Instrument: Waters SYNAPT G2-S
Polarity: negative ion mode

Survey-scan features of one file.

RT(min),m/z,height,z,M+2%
18.76,503.137,3.0e2,-,-
18.76,215.086,2.7e2,-,-
18.76,228.077,2.6e2,-,-
18.76,485.101,2.5e2,-,-
18.76,236.842,2.3e2,-,-
18.76,157.873,2.2e2,-,-
18.76,942.293,2.0e2,-,-
18.76,397.014,2.0e2,-,-
18.81,296.781,4.8e2,-,-
18.81,640.390,4.5e2,1,-
18.81,533.189,3.3e2,-,-
18.81,425.101,2.9e2,-,-
18.81,170.770,2.8e2,-,-
18.81,585.149,2.6e2,-,-
18.81,279.024,2.5e2,-,-
18.81,377.023,2.5e2,-,-
18.81,232.845,2.3e2,-,-
18.81,728.369,2.2e2,-,-
18.81,638.356,2.0e2,-,-
18.81,921.375,1.9e2,-,-
18.89,212.832,5.0e2,-,-
18.89,179.006,4.3e2,-,-
18.89,140.950,2.9e2,-,-
18.89,117.884,2.7e2,-,-
18.89,351.054,2.3e2,-,-
18.89,237.984,2.3e2,-,-
18.89,724.381,2.1e2,-,-
18.94,387.144,3.4e2,-,-
18.94,208.909,2.9e2,-,-
18.94,478.982,2.4e2,-,-
18.94,298.020,2.1e2,-,-
18.94,285.029,2.0e2,-,-
18.94,359.130,1.9e2,-,-
18.99,381.091,5.6e2,1,-
18.99,276.860,3.9e2,-,-
18.99,441.091,2.6e2,-,-
18.99,710.369,2.4e2,-,-
18.99,178.793,2.2e2,-,-
18.99,215.050,2.1e2,-,-
19.04,485.170,3.3e2,-,-
19.04,376.765,3.2e2,-,-
19.04,244.895,3.1e2,-,-
19.04,341.079,3.0e2,-,-
19.04,236.990,2.6e2,-,-
19.04,367.150,2.2e2,-,-
19.04,224.047,2.2e2,-,-
19.04,299.077,2.0e2,-,-
19.04,780.456,2.0e2,-,-
19.09,308.802,4.9e2,-,-
19.09,310.812,4.4e2,-,-
19.09,243.090,3.8e2,-,-
19.09,732.258,2.7e2,-,-
19.09,188.873,2.6e2,-,-
19.09,568.631,2.6e2,-,-
19.09,474.982,2.4e2,-,-
19.09,171.003,2.2e2,-,-
19.09,269.041,2.2e2,-,-
19.09,381.051,2.0e2,-,-
19.09,598.286,1.9e2,-,-
19.14,180.924,4.9e2,-,-
19.14,364.744,2.7e2,-,-
19.14,443.139,2.7e2,-,-
19.14,987.429,2.4e2,-,-
19.14,732.263,2.3e2,-,-
19.14,227.082,2.1e2,-,-
19.14,229.060,2.0e2,-,-
19.14,281.000,2.0e2,-,-
19.14,298.045,1.8e2,-,-
19.14,379.040,1.8e2,-,-
19.14,421.033,1.7e2,-,-
19.19,333.085,2.4e2,-,-
19.19,323.033,2.3e2,-,-
19.19,225.067,2.1e2,-,-
19.19,146.932,2.0e2,-,-
19.19,226.988,1.8e2,-,-
19.19,533.096,1.8e2,-,-
19.24,344.010,3.7e2,-,-
19.24,382.038,3.0e2,-,-
19.24,500.668,2.9e2,-,-
19.24,309.092,2.0e2,-,-
19.29,578.656,5.4e2,-,-
19.29,510.694,5.4e2,-,-
19.29,201.956,5.2e2,-,-
19.29,299.808,3.8e2,-,-
19.29,646.619,3.7e2,-,-
19.29,594.624,3.6e2,-,-
19.29,333.815,3.0e2,-,-
19.29,265.853,2.9e2,-,-
19.29,308.807,2.8e2,-,-
19.29,714.581,2.5e2,-,-
19.29,730.549,2.4e2,-,-
19.29,662.587,2.2e2,-,-
19.29,492.971,2.0e2,-,-
19.37,292.879,5.9e2,-,-
19.37,240.840,5.9e2,-,-
19.37,332.799,5.0e2,-,-
19.37,536.684,5.0e2,-,-
19.37,400.761,4.8e2,-,-
19.37,604.649,4.8e2,-,-
19.37,367.771,4.7e2,-,-
19.37,656.642,3.9e2,-,-
19.37,672.611,3.6e2,-,-
19.37,360.841,3.0e2,-,-
19.37,526.662,3.0e2,-,-
19.37,458.699,2.5e2,-,-
19.37,839.182,2.5e2,-,-
19.37,444.726,2.2e2,-,-
19.42,362.808,3.5e2,-,-
19.42,235.840,3.4e2,-,-
19.42,446.740,3.0e2,-,-
19.42,428.803,2.1e2,-,-
19.42,460.989,1.6e2,-,-
19.47,130.936,5.1e2,-,-
19.47,160.916,3.9e2,-,-
19.47,254.824,2.9e2,-,-
19.47,352.789,1.7e2,-,-
19.52,186.862,4.5e2,-,-
19.52,187.013,2.0e2,-,-
19.52,322.785,1.9e2,-,-
19.62,411.950,1.4e2,-,-
